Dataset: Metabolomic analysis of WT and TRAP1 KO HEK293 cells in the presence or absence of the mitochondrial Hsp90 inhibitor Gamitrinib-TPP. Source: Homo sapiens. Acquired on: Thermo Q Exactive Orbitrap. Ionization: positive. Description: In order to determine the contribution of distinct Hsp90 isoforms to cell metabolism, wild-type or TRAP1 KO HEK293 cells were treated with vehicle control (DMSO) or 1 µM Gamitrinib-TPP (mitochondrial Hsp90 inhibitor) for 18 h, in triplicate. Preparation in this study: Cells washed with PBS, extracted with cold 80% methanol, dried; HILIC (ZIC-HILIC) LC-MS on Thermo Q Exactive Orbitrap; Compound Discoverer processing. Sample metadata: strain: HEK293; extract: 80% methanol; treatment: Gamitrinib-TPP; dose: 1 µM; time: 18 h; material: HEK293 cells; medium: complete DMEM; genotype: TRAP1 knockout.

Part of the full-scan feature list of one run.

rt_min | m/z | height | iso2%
11.33 | 84.057 | 1.5e4 | -
11.35 | 222.055 | 2.2e5 | -
11.35 | 251.069 | 1.7e5 | -
11.35 | 190.107 | 1.1e5 | -
11.35 | 241.049 | 7.8e4 | -
11.35 | 345.084 | 6.6e4 | -
11.35 | 333.070 | 6.1e4 | -
11.35 | 361.171 | 5.1e4 | -
11.35 | 330.052 | 4.7e4 | -
11.35 | 164.092 | 4.3e4 | -
11.35 | 218.150 | 3.2e4 | -
11.35 | 321.122 | 2.9e4 | -
11.35 | 443.140 | 2.9e4 | -
11.35 | 158.117 | 2.9e4 | -
11.35 | 180.102 | 2.7e4 | -
11.35 | 227.060 | 2.7e4 | -
11.35 | 313.114 | 2.6e4 | -
11.35 | 536.124 | 2.6e4 | -
11.35 | 264.013 | 2.6e4 | -
11.35 | 123.100 | 2.4e4 | -
11.35 | 70.793 | 2.2e4 | -
11.35 | 202.107 | 2.1e4 | -
11.37 | 84.044 | 1.7e5 | -
11.37 | 155.118 | 7.1e4 | -
11.37 | 113.071 | 5.6e4 | -
11.37 | 144.138 | 3.8e4 | -
11.37 | 260.135 | 3.0e4 | -
11.37 | 208.075 | 2.6e4 | -
11.39 | 323.101 | 1.1e5 | -
11.39 | 199.180 | 7.1e4 | -
11.39 | 353.123 | 6.3e4 | -
11.39 | 194.033 | 5.6e4 | -
11.39 | 966.221 | 4.7e4 | -
11.39 | 70.065 | 4.3e4 | -
11.39 | 156.102 | 4.2e4 | -
11.39 | 228.037 | 4.1e4 | -
11.39 | 391.182 | 3.7e4 | -
11.39 | 181.044 | 2.7e4 | -
11.41 | 306.075 | 2.2e5 | -
11.41 | 638.160 | 2.0e5 | -
11.41 | 308.115 | 1.9e5 | -
11.41 | 308.062 | 1.1e5 | -
11.41 | 639.153 | 9.4e4 | -
11.41 | 922.258 | 6.9e4 | -
11.41 | 386.068 | 6.8e4 | -
11.41 | 515.135 | 6.7e4 | -
11.41 | 653.126 | 5.6e4 | -
11.41 | 172.169 | 5.4e4 | -
11.41 | 308.125 | 5.3e4 | -
11.41 | 237.196 | 5.1e4 | -
11.41 | 520.181 | 3.8e4 | -
11.43 | 820.222 | 1.5e5 | -
11.43 | 798.240 | 1.1e5 | -
11.43 | 127.073 | 1.1e5 | -
11.43 | 76.020 | 7.0e4 | -
11.43 | 343.124 | 6.7e4 | -
11.43 | 142.032 | 5.5e4 | -
11.43 | 183.061 | 5.5e4 | -
11.45 | 77.021 | 1.6e5 | -
11.45 | 162.022 | 1.4e5 | -
11.45 | 360.150 | 1.1e5 | -
11.45 | 291.065 | 1.0e5 | -
11.45 | 177.033 | 7.8e4 | -
11.45 | 551.123 | 5.9e4 | -
11.45 | 184.007 | 5.0e4 | -
11.45 | 347.156 | 4.0e4 | -
11.47 | 76.021 | 1.8e5 | -
11.47 | 76.039 | 1.1e5 | -
11.47 | 98.983 | 1.1e5 | -
11.47 | 99.055 | 1.1e5 | -
11.47 | 340.081 | 8.9e4 | -
11.47 | 332.078 | 8.9e4 | -
11.47 | 172.133 | 8.1e4 | -
11.47 | 245.059 | 8.0e4 | -
11.47 | 842.203 | 7.8e4 | -
11.47 | 70.794 | 2.7e4 | -
11.47 | 433.204 | 2.4e4 | -
11.47 | 71.072 | 2.1e4 | -
11.47 | 100.050 | 1.6e4 | -
11.49 | 308.067 | 1.8e5 | -
11.49 | 389.345 | 1.6e5 | -
11.49 | 134.081 | 8.1e4 | -
11.49 | 236.113 | 6.6e4 | -
11.49 | 322.070 | 5.9e4 | -
11.49 | 613.158 | 5.0e4 | -
11.49 | 184.038 | 4.0e4 | -
11.49 | 541.161 | 2.8e4 | -
11.50 | 264.047 | 2.2e5 | -
11.50 | 519.179 | 1.8e5 | -
11.50 | 463.126 | 1.2e5 | -
11.50 | 98.984 | 1.1e5 | -
11.50 | 258.110 | 5.9e4 | -
11.50 | 169.133 | 5.8e4 | -
11.52 | 428.179 | 2.2e5 | -
11.52 | 535.121 | 2.0e5 | -
11.52 | 263.049 | 1.9e5 | -
11.52 | 166.026 | 1.7e5 | -
11.52 | 395.161 | 1.5e5 | -
11.52 | 529.113 | 1.4e5 | -
11.52 | 401.140 | 1.4e5 | -
11.52 | 389.121 | 1.3e5 | -
11.52 | 264.055 | 1.2e5 | -
11.52 | 162.022 | 1.1e5 | -
11.52 | 250.093 | 9.8e4 | -
11.52 | 218.113 | 6.6e4 | -
11.52 | 70.065 | 2.9e4 | -
11.54 | 189.087 | 1.8e5 | -
11.54 | 202.180 | 1.7e5 | -
11.54 | 331.126 | 7.4e4 | -
11.54 | 116.107 | 6.9e4 | -
11.54 | 175.071 | 6.3e4 | -
11.54 | 102.066 | 2.0e4 | -
11.56 | 136.112 | 8.1e4 | -
11.56 | 298.096 | 7.2e4 | -
11.56 | 573.105 | 6.8e4 | -
11.56 | 172.116 | 6.3e4 | -
11.56 | 392.287 | 2.4e4 | -
11.58 | 617.140 | 2.1e5 | -
11.58 | 639.122 | 1.2e5 | -
11.58 | 198.209 | 9.1e4 | -
11.58 | 490.176 | 7.5e4 | -
11.58 | 361.089 | 3.8e4 | -
11.58 | 366.108 | 3.0e4 | -
11.60 | 184.057 | 1.5e5 | -
11.60 | 322.017 | 1.2e5 | -
11.60 | 362.010 | 6.8e4 | -
11.62 | 194.084 | 1.5e5 | -
11.62 | 138.091 | 7.8e4 | -
11.62 | 516.107 | 3.4e4 | -
11.64 | 226.037 | 1.7e5 | -
11.64 | 112.062 | 1.2e5 | -
11.64 | 405.198 | 1.1e5 | -
11.64 | 272.171 | 9.6e4 | -
11.64 | 575.142 | 8.6e4 | -
11.64 | 619.105 | 7.9e4 | -
11.64 | 157.045 | 6.4e4 | -
11.64 | 103.062 | 4.1e4 | -
11.64 | 127.050 | 3.3e4 | -
11.64 | 244.165 | 2.7e4 | -
11.64 | 71.012 | 2.1e4 | -
11.66 | 375.090 | 2.2e5 | -
11.66 | 194.118 | 1.5e5 | -
11.66 | 85.028 | 1.3e5 | -
11.66 | 370.004 | 1.2e5 | -
11.66 | 178.024 | 1.2e5 | -
11.66 | 317.083 | 1.1e5 | -
11.66 | 722.194 | 9.7e4 | -
11.66 | 374.036 | 9.1e4 | -
11.66 | 348.069 | 7.6e4 | -
11.66 | 515.161 | 7.0e4 | -
11.66 | 92.012 | 2.4e4 | -
11.68 | 168.032 | 2.3e5 | -
11.68 | 172.060 | 2.2e5 | -
11.68 | 326.030 | 1.5e5 | -
11.68 | 229.227 | 1.3e5 | -
11.68 | 305.101 | 1.1e5 | -
11.68 | 359.148 | 1.0e5 | -
11.68 | 373.065 | 6.9e4 | -
11.68 | 333.060 | 6.6e4 | -
11.68 | 262.151 | 5.7e4 | -
11.68 | 593.081 | 5.4e4 | -
11.70 | 515.105 | 2.4e5 | -
11.70 | 339.077 | 2.0e5 | -
11.70 | 131.047 | 1.7e5 | -
11.70 | 230.140 | 1.5e5 | -
11.70 | 597.123 | 1.5e5 | -
11.70 | 479.092 | 1.2e5 | -
11.70 | 195.122 | 9.8e4 | -
11.70 | 457.110 | 9.1e4 | -
11.70 | 252.053 | 8.6e4 | -
11.70 | 142.123 | 8.4e4 | -
11.70 | 480.113 | 7.2e4 | -
11.70 | 641.087 | 6.7e4 | -
11.70 | 128.143 | 6.3e4 | -
11.70 | 75.031 | 6.3e4 | -
11.70 | 354.112 | 6.0e4 | -
11.70 | 157.074 | 4.9e4 | -
11.70 | 252.144 | 3.1e4 | -
11.70 | 300.006 | 2.6e4 | -
11.72 | 186.016 | 1.3e5 | -
11.72 | 501.073 | 6.6e4 | -
11.72 | 156.138 | 5.4e4 | -
11.72 | 268.060 | 4.8e4 | -
11.72 | 106.086 | 4.3e4 | -
11.74 | 146.081 | 4.7e4 | -
11.74 | 139.087 | 4.6e4 | -
11.76 | 361.059 | 2.0e5 | -
11.76 | 250.051 | 1.4e5 | -
11.76 | 348.012 | 8.0e4 | -
11.76 | 207.998 | 7.6e4 | -
11.76 | 282.118 | 6.0e4 | -
11.76 | 536.165 | 4.2e4 | -
11.76 | 233.051 | 4.2e4 | -
11.76 | 147.113 | 3.9e4 | -
11.76 | 339.065 | 3.6e4 | -
11.76 | 414.030 | 3.4e4 | -
11.76 | 108.068 | 3.3e4 | -
11.76 | 274.068 | 2.6e4 | -
11.78 | 293.084 | 1.0e5 | -
11.78 | 136.076 | 9.3e4 | -
